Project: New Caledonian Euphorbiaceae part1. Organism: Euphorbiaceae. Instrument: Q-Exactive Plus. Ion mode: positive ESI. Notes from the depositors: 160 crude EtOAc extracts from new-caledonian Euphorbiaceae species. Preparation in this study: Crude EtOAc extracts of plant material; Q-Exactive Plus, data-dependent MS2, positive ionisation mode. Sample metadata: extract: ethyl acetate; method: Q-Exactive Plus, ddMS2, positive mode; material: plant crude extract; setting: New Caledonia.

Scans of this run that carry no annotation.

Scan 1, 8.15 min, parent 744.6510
74.0608[100]
60.0452[71]
95.0862[25]
708.6320[23]
81.0706[22]
280.2643[20]
89.0604[19]
298.2747[18]
109.1017[15]
69.0707[14]
744.6511[14]
57.0707[14]
71.0863[13]
121.1016[12]

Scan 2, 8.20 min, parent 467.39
95.0861[100]
81.0705[75]
137.1327[72]
109.1016[55]
123.1171[37]
107.0860[30]
121.1015[29]
135.1170[27]
133.1014[25]
69.0706[23]
147.1168[21]
149.1326[20]
93.0704[19]
161.1326[18]

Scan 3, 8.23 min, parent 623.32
562.2913[100]
563.2943[36]
462.2375[16]
623.3149[16]
461.2307[14]
534.2564[13]
594.2783[10]
561.2905[7]
460.2238[6]
474.2384[5]
535.2599[4]
463.2400[4]
595.2826[4]
488.2549[3]

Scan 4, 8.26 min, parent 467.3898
95.0859[100]
109.1014[98]
81.0704[91]
137.1326[51]
121.1015[49]
107.0859[46]
135.1169[43]
123.1170[39]
69.0704[38]
67.0548[37]
93.0703[31]
133.1012[29]
57.0706[29]
161.1326[28]

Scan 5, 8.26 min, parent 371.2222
371.2216[100]
195.0652[29]
69.0705[7]
97.1015[7]
83.0860[6]
285.1120[4]
271.0962[4]
57.0706[4]
235.0959[3]
81.0704[3]
71.0861[3]
313.1438[3]
55.0550[2]
111.1171[2]

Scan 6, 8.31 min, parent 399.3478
95.0859[100]
81.0704[76]
57.0707[72]
109.1015[69]
121.1015[61]
135.1171[61]
83.0861[60]
107.0859[58]
69.0705[43]
93.0703[42]
149.1327[41]
311.2954[40]
71.0861[38]
147.1170[35]

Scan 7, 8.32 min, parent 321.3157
69.0707[100]
95.0862[84]
83.0863[84]
81.0707[73]
97.1019[69]
109.1018[52]
57.0708[46]
67.0551[39]
55.0551[39]
71.0863[30]
111.1175[28]
123.1173[23]
121.1018[22]
135.1173[22]

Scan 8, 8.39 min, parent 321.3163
69.0707[100]
83.0863[85]
97.1018[73]
95.0862[73]
81.0706[62]
109.1018[44]
57.0708[39]
55.0551[39]
67.0550[34]
111.1174[29]
71.0863[24]
135.1172[24]
121.1017[23]
123.1173[22]

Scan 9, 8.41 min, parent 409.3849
95.0862[100]
109.1017[87]
81.0706[64]
137.1328[55]
121.1017[42]
123.1173[37]
149.1328[31]
135.1172[31]
107.0861[28]
69.0707[25]
163.1482[19]
67.0549[16]
133.1014[16]
229.1958[14]

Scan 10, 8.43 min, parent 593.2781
503.2458[100]
549.2879[30]
504.2489[17]
550.2907[6]
565.2840[5]
421.2385[4]
420.2319[4]
593.2792[4]
311.2945[3]
488.2209[3]
475.2513[3]
521.2903[3]
505.2223[2]
449.2722[2]

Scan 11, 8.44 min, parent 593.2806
503.2493[100]
504.2525[55]
549.2919[30]
550.2949[19]
421.2412[6]
565.2892[5]
420.2345[5]
505.2545[5]
488.2250[4]
566.2910[4]
475.2554[3]
521.2947[3]
422.2458[3]
593.2835[3]

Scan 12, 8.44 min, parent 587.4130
95.0869[100]
109.1025[72]
121.1025[72]
163.0406[70]
107.0869[55]
81.0712[54]
135.1182[53]
149.1340[35]
147.1183[35]
133.1025[35]
93.0711[34]
203.1813[33]
119.0868[31]
123.1182[31]

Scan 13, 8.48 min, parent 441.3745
95.0860[100]
109.1015[98]
81.0705[49]
123.1171[47]
121.1016[42]
107.0860[41]
135.1169[39]
149.1328[33]
69.0705[30]
163.1482[27]
119.0857[23]
177.1640[20]
83.0859[19]
137.1324[19]

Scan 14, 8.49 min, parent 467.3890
95.0861[100]
109.1016[76]
81.0705[69]
121.1016[52]
137.1327[51]
107.0860[46]
135.1171[34]
123.1172[33]
119.0858[32]
133.1014[32]
147.1172[29]
161.1328[27]
69.0706[27]
149.1326[25]

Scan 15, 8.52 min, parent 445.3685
111.0808[100]
95.0861[97]
109.1015[82]
107.0859[58]
121.1016[51]
81.0705[51]
69.0706[50]
135.1170[50]
119.0858[41]
105.0703[38]
93.0705[38]
123.1170[30]
133.1014[28]
171.1173[26]

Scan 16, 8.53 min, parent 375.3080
69.0710[100]
249.1655[38]
250.1730[28]
157.1023[25]
83.0867[24]
375.3073[24]
251.1809[17]
57.0711[17]
235.1497[14]
209.1342[14]
195.1185[13]
223.1496[13]
81.0710[8]
95.0866[8]

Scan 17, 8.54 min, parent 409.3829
95.0858[100]
109.1013[87]
81.0703[62]
137.1323[51]
69.0704[51]
123.1168[45]
149.1322[38]
121.1012[38]
83.0858[37]
135.1167[32]
107.0857[32]
163.1478[27]
161.1323[20]
147.1166[19]

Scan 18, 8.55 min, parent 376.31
69.0711[100]
249.1659[32]
157.1026[30]
250.1726[28]
83.0868[23]
251.1805[20]
57.0711[19]
235.1499[14]
209.1344[13]
223.1497[10]
195.1188[10]
81.0711[9]
376.3118[8]
95.0867[8]

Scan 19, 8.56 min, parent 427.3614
83.0868[100]
69.0711[40]
55.0555[26]
95.0868[22]
81.0711[21]
109.1025[16]
57.0711[14]
137.1338[14]
97.1024[14]
123.1181[9]
71.0868[9]
107.0869[8]
121.1024[7]
135.1181[6]

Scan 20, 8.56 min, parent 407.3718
95.0868[100]
81.0711[60]
137.1338[59]
109.1025[54]
133.1023[39]
123.1181[36]
135.1182[35]
407.3718[33]
121.1025[33]
147.1181[32]
149.1338[29]
69.0711[28]
107.0868[28]
145.1026[24]

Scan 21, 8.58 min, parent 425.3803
83.0864[100]
109.1020[55]
95.0864[46]
69.0708[45]
81.0708[29]
55.0552[26]
123.1176[22]
121.1019[17]
107.0863[17]
97.1020[15]
135.1178[15]
57.0708[14]
149.1333[13]
137.1330[11]

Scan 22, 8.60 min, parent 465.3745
95.0859[100]
109.1015[73]
81.0705[65]
121.1013[62]
107.0859[58]
133.1012[47]
189.1639[46]
147.1168[39]
119.0857[39]
93.0703[35]
145.1013[35]
135.1170[35]
69.0705[32]
161.1323[31]

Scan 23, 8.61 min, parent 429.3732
165.0910[100]
311.2947[24]
57.0707[20]
71.0862[16]
163.1117[14]
191.1068[14]
205.1222[14]
177.0910[13]
69.0705[12]
83.0861[12]
95.0858[12]
81.0705[11]
149.0962[11]
85.1017[10]

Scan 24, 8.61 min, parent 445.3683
165.0911[100]
69.0705[78]
57.0706[57]
83.0860[56]
64.0600[54]
81.0703[52]
95.0860[44]
97.1015[44]
71.0862[37]
151.0757[34]
109.1017[33]
139.0751[32]
203.1069[32]
177.0913[25]

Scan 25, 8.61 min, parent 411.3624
95.0860[100]
109.1015[63]
81.0705[55]
121.1014[52]
137.1324[45]
135.1169[37]
149.1326[35]
191.1795[34]
163.1481[30]
107.0857[30]
123.1168[27]
69.0705[26]
133.1013[26]
147.1170[23]

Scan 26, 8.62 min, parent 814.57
535.2701[100]
536.2737[50]
534.2625[26]
507.2776[8]
461.2341[8]
462.2375[7]
537.2758[5]
508.2794[4]
447.2181[4]
81.0704[4]
95.0858[3]
435.2539[3]
109.1013[3]
121.1015[2]

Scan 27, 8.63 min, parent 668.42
177.0544[100]
145.0282[41]
178.0578[15]
247.0598[6]
146.0316[5]
205.0494[4]
311.0913[4]
117.0335[4]
175.0755[4]
161.0595[2]
149.0594[2]
151.0390[1]
312.0933[1]
219.0641[1]

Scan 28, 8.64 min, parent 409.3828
95.0858[100]
109.1013[75]
81.0703[49]
123.1169[47]
137.1322[38]
149.1323[37]
121.1012[32]
135.1167[27]
163.1477[25]
107.0856[23]
191.1790[18]
69.0704[17]
83.0858[14]
147.1164[13]

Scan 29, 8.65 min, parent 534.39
177.0549[100]
145.0286[42]
178.0581[16]
146.0320[5]
117.0338[3]
95.0859[3]
81.0706[3]
119.0858[2]
69.0706[1]
121.1015[1]
107.0860[1]
93.0704[1]

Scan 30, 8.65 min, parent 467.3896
95.0861[100]
81.0705[77]
109.1017[73]
137.1327[51]
107.0861[50]
121.1015[48]
135.1171[42]
123.1172[37]
147.1169[28]
161.1329[28]
69.0705[27]
63.9720[25]
93.0705[25]
149.1329[25]

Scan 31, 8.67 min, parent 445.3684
165.0915[100]
83.0863[42]
69.0707[41]
57.0708[38]
71.0863[31]
95.0862[26]
97.1019[23]
203.1074[22]
81.0706[20]
109.1019[20]
139.0760[17]
85.1018[17]
151.0758[16]
55.0551[16]

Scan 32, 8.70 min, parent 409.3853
95.0864[100]
109.1020[91]
81.0708[48]
123.1176[45]
149.1332[41]
137.1331[40]
163.1489[32]
121.1019[26]
135.1176[25]
107.0864[24]
69.0708[19]
191.1804[19]
219.2117[13]
93.0707[11]

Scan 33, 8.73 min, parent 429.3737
165.0911[100]
95.0859[28]
57.0706[27]
71.0861[24]
81.0704[21]
163.1116[18]
69.0705[16]
191.1066[16]
109.1015[15]
177.0911[15]
85.1017[14]
175.1120[14]
83.0860[13]
149.0961[13]

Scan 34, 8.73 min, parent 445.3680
165.0912[100]
69.0705[91]
83.0862[77]
57.0706[57]
139.0755[57]
95.0861[54]
64.0523[51]
71.0862[51]
97.1018[46]
81.0706[45]
109.1016[36]
137.0598[30]
151.0753[25]
55.0549[25]

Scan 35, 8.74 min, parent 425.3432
83.0863[100]
69.0708[40]
55.0552[31]
95.0863[14]
57.0708[12]
97.1019[12]
81.0707[12]
109.1019[11]
71.0864[9]
135.1174[7]
107.0862[7]
123.1174[6]
121.1017[5]
147.1172[5]

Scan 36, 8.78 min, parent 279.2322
81.0711[100]
95.0868[82]
67.0555[76]
109.1024[26]
123.1181[17]
121.1023[17]
149.0244[17]
93.0711[14]
69.0711[13]
107.0869[12]
79.0555[9]
55.0554[9]
83.0868[8]
173.1345[7]

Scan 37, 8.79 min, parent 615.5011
89.0605[100]
81.0707[91]
95.0863[81]
67.0551[56]
109.1018[54]
121.1019[51]
69.0707[49]
93.0705[48]
119.0863[47]
107.0863[42]
133.0864[39]
135.1174[36]
83.0863[35]
161.1330[34]

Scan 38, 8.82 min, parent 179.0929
137.0822[100]
95.0608[26]
56.0139[17]
179.0934[15]
97.0400[12]
136.0868[8]
110.0718[6]
138.1025[6]
68.0500[5]
161.0823[5]
162.1025[5]
161.1324[5]
97.0763[4]
120.0558[4]

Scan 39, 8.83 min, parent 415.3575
151.0754[100]
177.0910[22]
191.1068[19]
57.0706[14]
71.0861[10]
149.0961[9]
95.0859[9]
69.0705[8]
150.0674[8]
205.1221[7]
163.0753[6]
135.0807[6]
109.1016[6]
81.0704[6]

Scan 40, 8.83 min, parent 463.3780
177.0910[100]
139.0753[48]
69.0705[45]
57.0706[44]
83.0860[35]
71.0862[35]
445.3668[34]
137.0595[32]
97.1016[28]
165.0545[28]
179.0702[27]
95.0859[22]
151.0754[22]
85.1017[19]

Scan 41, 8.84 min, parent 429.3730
165.0908[100]
57.0705[21]
71.0860[17]
163.1114[15]
191.1064[14]
177.0908[12]
83.0859[12]
95.0857[12]
149.0959[11]
205.1221[11]
69.0704[11]
81.0703[9]
85.1015[8]
63.9340[7]

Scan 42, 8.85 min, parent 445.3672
177.0910[100]
69.0705[37]
139.0752[32]
57.0706[32]
83.0860[26]
71.0861[24]
137.0595[22]
165.0545[19]
97.1015[18]
165.0911[18]
151.0754[18]
81.0704[18]
179.0702[17]
95.0858[16]

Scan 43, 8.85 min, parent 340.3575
340.3574[100]
88.0761[16]
102.0916[9]
57.0706[7]
74.0605[4]
71.0862[4]
83.0860[4]
69.0704[3]
116.1072[3]
85.1016[2]
81.0704[2]
97.1016[2]
95.0859[2]
130.1227[1]

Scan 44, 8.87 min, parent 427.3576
95.0859[100]
69.0705[93]
57.0706[91]
83.0860[73]
71.0861[71]
81.0704[71]
109.1015[61]
97.1016[56]
85.1017[53]
121.0650[48]
173.0961[43]
137.1325[39]
107.0859[39]
135.1169[37]

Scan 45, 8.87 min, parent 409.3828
95.0859[100]
109.1014[82]
81.0704[56]
123.1169[44]
149.1324[42]
137.1326[39]
135.1169[35]
107.0857[32]
163.1481[32]
121.1015[30]
69.0704[25]
64.0141[24]
83.0860[23]
57.0705[15]

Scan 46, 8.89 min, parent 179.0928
137.0822[100]
95.0607[28]
56.0138[20]
97.0398[13]
179.0935[12]
136.0869[9]
110.0716[7]
120.0556[6]
161.0821[5]
138.1022[5]
97.0761[4]
162.1023[4]
68.0500[4]
96.0557[3]

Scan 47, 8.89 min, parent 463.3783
177.0909[100]
57.0706[50]
69.0705[50]
139.0753[43]
83.0860[37]
71.0860[36]
137.0596[35]
153.0546[35]
445.3679[33]
81.0703[28]
179.0698[27]
97.1014[25]
403.3563[23]
95.0858[22]

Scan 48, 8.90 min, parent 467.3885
95.0859[100]
109.1014[100]
135.1170[97]
81.0703[92]
107.0859[79]
121.1014[72]
63.9384[63]
89.0602[54]
149.1324[46]
93.0702[46]
119.0858[45]
123.1168[44]
147.1166[44]
133.1010[43]

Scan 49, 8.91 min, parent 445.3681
139.0753[100]
69.0705[76]
83.0860[59]
57.0706[56]
95.0859[47]
81.0704[47]
97.1016[46]
71.0861[41]
165.0911[31]
111.1172[27]
109.1014[26]
177.0910[25]
107.0858[25]
165.0546[24]

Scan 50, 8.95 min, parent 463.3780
177.0908[100]
69.0704[53]
139.0752[49]
57.0706[44]
83.0859[38]
445.3662[31]
71.0861[28]
137.0596[27]
179.0700[25]
81.0702[24]
97.1017[24]
95.0856[23]
85.1015[17]
109.1013[17]

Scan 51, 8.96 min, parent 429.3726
165.0911[100]
57.0706[25]
71.0862[21]
95.0860[16]
69.0705[16]
163.1118[14]
149.0963[14]
191.1068[13]
205.1226[13]
85.1017[12]
177.0912[12]
81.0704[11]
175.1117[11]
109.1016[9]

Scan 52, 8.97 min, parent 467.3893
95.0859[100]
109.1015[94]
81.0704[89]
135.1168[89]
107.0859[69]
121.1013[60]
69.0705[45]
123.1169[39]
89.0601[34]
133.1011[31]
161.1325[30]
137.1324[30]
93.0702[29]
203.1795[29]

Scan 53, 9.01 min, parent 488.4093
165.0908[100]
57.0705[16]
177.0908[15]
71.0860[12]
81.0703[8]
85.1016[7]
166.0943[7]
149.0962[7]
191.1065[6]
69.0704[5]
205.1215[5]
95.0857[5]
470.3986[5]
97.1015[4]

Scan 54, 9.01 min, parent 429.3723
165.0914[100]
57.0707[18]
191.1070[18]
71.0863[14]
177.0914[14]
205.1226[11]
163.1121[10]
149.0964[10]
85.1018[9]
166.0947[6]
95.0862[5]
69.0706[4]
81.0706[4]
219.1387[4]

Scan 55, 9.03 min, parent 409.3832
95.0859[100]
109.1015[91]
81.0704[63]
123.1170[47]
149.1324[38]
137.1325[37]
83.0860[35]
121.1015[33]
64.0237[29]
163.1479[29]
135.1167[26]
69.0705[26]
107.0860[22]
93.0705[14]

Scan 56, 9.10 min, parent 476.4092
167.0700[100]
57.0705[34]
71.0861[25]
151.0751[23]
60.0814[22]
193.0854[22]
58.0658[18]
81.0702[17]
95.0861[16]
59.0610[16]
207.1013[15]
85.1014[15]
69.0704[15]
150.0547[14]

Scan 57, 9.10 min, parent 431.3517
167.0708[100]
151.0759[35]
57.0708[31]
71.0864[27]
165.0916[17]
207.1022[16]
165.0553[16]
193.0867[15]
85.1020[13]
69.0708[11]
95.0863[10]
83.0863[10]
203.1073[9]
81.0707[9]

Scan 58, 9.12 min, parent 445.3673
69.0705[100]
165.0910[83]
57.0707[75]
83.0861[74]
139.0756[70]
203.1067[61]
71.0862[52]
151.0756[49]
81.0705[46]
95.0859[45]
97.1017[45]
109.1015[37]
137.0599[37]
177.0910[34]

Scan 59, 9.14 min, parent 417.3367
153.0546[100]
57.0706[24]
71.0861[20]
193.0859[18]
137.0597[17]
151.0754[17]
179.0703[13]
69.0705[12]
85.1016[10]
83.0860[9]
175.0754[8]
97.1016[7]
167.0707[6]
81.0704[6]

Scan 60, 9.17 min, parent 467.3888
95.0860[100]
109.1014[84]
81.0703[77]
135.1171[64]
121.1015[61]
107.0859[54]
137.1324[38]
123.1171[33]
133.1015[32]
119.0855[30]
147.1168[30]
161.1322[30]
69.0705[28]
93.0701[22]

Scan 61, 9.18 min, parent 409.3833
95.0859[100]
109.1014[100]
81.0704[51]
123.1169[50]
149.1326[43]
163.1481[42]
137.1326[38]
69.0704[36]
83.0860[35]
121.1013[33]
107.0858[28]
135.1171[26]
191.1793[22]
147.1166[16]

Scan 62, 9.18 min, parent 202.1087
161.0821[100]
120.0558[14]
202.1091[11]
179.0926[6]
93.0451[6]
79.0293[4]
162.0860[4]
119.0606[3]
121.0637[3]
145.1011[3]
134.0713[3]
68.0499[2]
95.0605[2]
159.1165[2]

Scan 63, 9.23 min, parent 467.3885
95.0859[100]
109.1014[94]
81.0704[66]
135.1170[65]
121.1013[58]
107.0858[52]
123.1170[34]
147.1163[31]
93.0704[28]
119.0856[28]
161.1323[23]
189.1639[23]
149.1327[22]
137.1324[21]

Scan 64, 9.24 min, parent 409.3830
95.0859[100]
109.1015[92]
81.0704[53]
123.1169[40]
163.1479[38]
107.0858[32]
69.0705[31]
149.1326[31]
121.1014[30]
135.1170[29]
137.1326[28]
83.0861[27]
203.1794[25]
147.1166[24]

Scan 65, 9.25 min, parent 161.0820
161.0822[100]
120.0557[73]
121.0636[54]
93.0451[26]
79.0295[23]
134.0712[20]
68.0500[16]
80.0373[10]
119.0856[10]
105.0702[8]
119.0602[7]
95.0607[7]
96.0446[6]
133.0636[6]

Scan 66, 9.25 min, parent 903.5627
538.2567[100]
537.2496[81]
503.2439[65]
565.2443[64]
521.2546[39]
547.2332[20]
566.2480[17]
539.2615[17]
504.2477[15]
493.2619[14]
465.2281[13]
607.2544[12]
581.2753[10]
466.2355[10]

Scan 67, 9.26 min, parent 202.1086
161.0821[100]
120.0558[16]
202.1088[13]
93.0452[6]
79.0297[6]
179.0924[6]
162.0865[6]
121.0642[4]
134.0710[4]
145.1010[3]
119.0605[3]
68.0499[3]
175.0973[3]
95.0608[2]

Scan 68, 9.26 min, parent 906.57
539.2585[100]
538.2542[70]
540.2632[60]
504.2474[43]
567.2510[41]
566.2479[38]
505.2506[36]
522.2581[26]
523.2625[23]
503.2437[21]
537.2498[21]
549.2403[15]
548.2379[13]
467.2362[12]

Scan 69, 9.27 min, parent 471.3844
95.0861[100]
175.1120[94]
411.3628[94]
57.0707[85]
69.0706[74]
71.0863[67]
81.0707[64]
109.1017[56]
85.1019[46]
147.1175[46]
159.1172[44]
119.0859[43]
97.1018[42]
83.0862[39]

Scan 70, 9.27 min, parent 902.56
538.2585[100]
503.2452[94]
537.2509[92]
565.2457[87]
521.2560[51]
547.2349[24]
493.2617[19]
465.2292[15]
607.2562[15]
581.2772[12]
625.2665[10]
466.2375[9]
477.2709[8]
494.2686[8]

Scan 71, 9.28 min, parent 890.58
532.2438[100]
533.2470[96]
561.2416[53]
560.2383[46]
516.2483[39]
504.2487[36]
531.2410[36]
593.2678[32]
505.2527[31]
517.2522[30]
550.2539[28]
592.2645[28]
486.2396[28]
551.2579[25]

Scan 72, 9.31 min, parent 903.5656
538.2589[100]
503.2459[76]
537.2516[71]
565.2466[71]
521.2565[40]
547.2360[22]
566.2518[19]
539.2621[18]
504.2491[17]
493.2639[16]
607.2566[14]
465.2310[12]
466.2375[12]
522.2614[10]

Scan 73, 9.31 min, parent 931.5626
547.2365[100]
607.2562[39]
503.2482[36]
575.2308[34]
548.2411[26]
501.2317[22]
635.2537[21]
531.2425[17]
537.2541[16]
565.2639[14]
519.2457[14]
475.2087[12]
579.2626[11]
557.2167[11]

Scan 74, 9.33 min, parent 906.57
539.2604[100]
538.2561[69]
540.2649[60]
504.2490[54]
567.2526[47]
505.2523[45]
566.2493[41]
522.2595[31]
523.2631[25]
503.2447[23]
537.2514[18]
549.2429[18]
548.2391[17]
521.2557[16]

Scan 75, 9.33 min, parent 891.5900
533.2474[100]
532.2441[69]
534.2501[69]
561.2424[56]
562.2449[43]
517.2524[36]
505.2530[35]
560.2392[31]
593.2686[30]
516.2474[29]
551.2572[29]
594.2717[28]
504.2488[28]
487.2450[26]

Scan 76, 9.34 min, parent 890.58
532.2441[100]
533.2471[96]
561.2419[54]
560.2388[49]
516.2490[40]
531.2410[37]
504.2491[36]
593.2679[31]
517.2522[30]
592.2646[30]
550.2538[30]
505.2529[29]
486.2398[29]
551.2582[27]

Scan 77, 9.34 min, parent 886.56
531.2409[100]
559.2355[52]
503.2459[35]
515.2459[33]
591.2618[32]
549.2513[23]
485.2353[22]
609.2723[12]
521.2614[11]
475.2116[10]
548.2427[8]
547.2348[8]
541.2250[8]
459.2182[6]

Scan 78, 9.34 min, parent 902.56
538.2593[100]
503.2462[94]
565.2465[92]
537.2518[81]
521.2571[47]
547.2356[26]
493.2640[17]
607.2573[15]
465.2300[14]
581.2778[11]
466.2381[10]
625.2677[10]
491.2048[9]
519.2415[9]

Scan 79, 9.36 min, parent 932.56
547.2360[100]
548.2400[62]
503.2478[52]
575.2304[32]
607.2563[32]
504.2507[23]
501.2313[23]
531.2424[22]
608.2603[19]
635.2542[18]
576.2337[17]
519.2435[16]
475.2103[15]
502.2415[15]

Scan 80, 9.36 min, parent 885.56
547.2352[100]
503.2451[80]
607.2564[33]
579.2614[31]
501.2292[20]
549.2506[16]
548.2416[13]
475.2110[13]
534.2276[11]
521.2615[10]
491.2055[9]
502.2381[8]
519.2404[6]
535.2665[6]

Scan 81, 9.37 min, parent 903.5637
538.2582[100]
503.2454[75]
565.2458[74]
537.2513[63]
521.2558[40]
547.2339[24]
566.2490[22]
504.2489[21]
539.2612[16]
493.2666[15]
466.2341[14]
64.0426[13]
607.2568[11]
465.2292[11]

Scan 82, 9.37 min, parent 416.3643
151.0756[100]
150.0678[39]
191.1069[29]
177.0913[12]
152.0796[9]
416.3649[8]
57.0707[7]
163.0758[5]
205.1232[5]
71.0862[4]
149.0963[3]
192.1107[3]
135.0808[3]
85.1017[3]

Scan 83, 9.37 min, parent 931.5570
547.2351[100]
503.2470[46]
607.2559[39]
575.2300[36]
548.2394[24]
501.2301[24]
531.2403[22]
635.2512[18]
519.2410[16]
537.2520[14]
579.2628[12]
565.2449[12]
529.2249[11]
557.2197[11]

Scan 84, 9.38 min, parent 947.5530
597.2340[100]
536.2443[93]
563.2311[81]
641.2614[73]
623.2515[73]
519.2437[68]
613.2655[65]
517.2274[64]
535.2392[60]
547.2369[57]
521.2185[52]
591.2231[48]
598.2358[47]
537.2547[47]

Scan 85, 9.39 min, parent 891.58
533.2463[100]
534.2493[69]
532.2432[66]
561.2407[52]
562.2436[40]
505.2520[36]
517.2510[35]
551.2562[30]
593.2674[30]
487.2428[29]
516.2473[28]
560.2377[28]
504.2478[27]
594.2700[27]

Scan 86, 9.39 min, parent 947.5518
536.2463[100]
563.2299[99]
597.2354[94]
598.2396[84]
519.2426[76]
641.2627[72]
564.2347[67]
517.2241[65]
613.2669[63]
537.2519[60]
554.2542[58]
591.2266[57]
547.2375[55]
268.1566[54]

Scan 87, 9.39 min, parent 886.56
531.2400[100]
559.2346[52]
503.2451[42]
591.2609[33]
515.2449[32]
549.2504[26]
485.2343[22]
547.2344[19]
609.2711[13]
521.2602[12]
548.2411[12]
475.2106[11]
541.2241[8]
459.2169[7]

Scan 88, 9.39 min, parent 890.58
532.2430[100]
533.2461[91]
561.2407[51]
560.2378[50]
516.2478[38]
504.2484[37]
531.2401[35]
517.2513[34]
505.2519[32]
593.2675[32]
592.2642[29]
550.2527[29]
551.2573[28]
486.2393[28]

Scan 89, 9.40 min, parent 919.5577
547.2346[100]
641.2601[85]
613.2672[80]
607.2581[69]
267.1496[69]
563.2299[66]
268.1570[53]
503.2507[52]
591.2261[47]
535.2359[46]
239.1546[41]
536.2399[41]
269.1642[40]
598.2429[40]

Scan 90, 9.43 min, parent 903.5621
538.2583[100]
565.2456[96]
503.2463[85]
537.2516[73]
521.2574[41]
566.2496[32]
547.2348[31]
519.2405[26]
504.2522[23]
607.2551[20]
492.2096[20]
491.2036[18]
539.2621[15]
520.2459[13]

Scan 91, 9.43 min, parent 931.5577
547.2348[100]
503.2471[44]
607.2564[42]
575.2292[34]
501.2298[25]
531.2405[24]
548.2388[24]
635.2512[21]
537.2515[16]
519.2416[15]
557.2194[14]
529.2240[13]
565.2470[12]
579.2614[12]
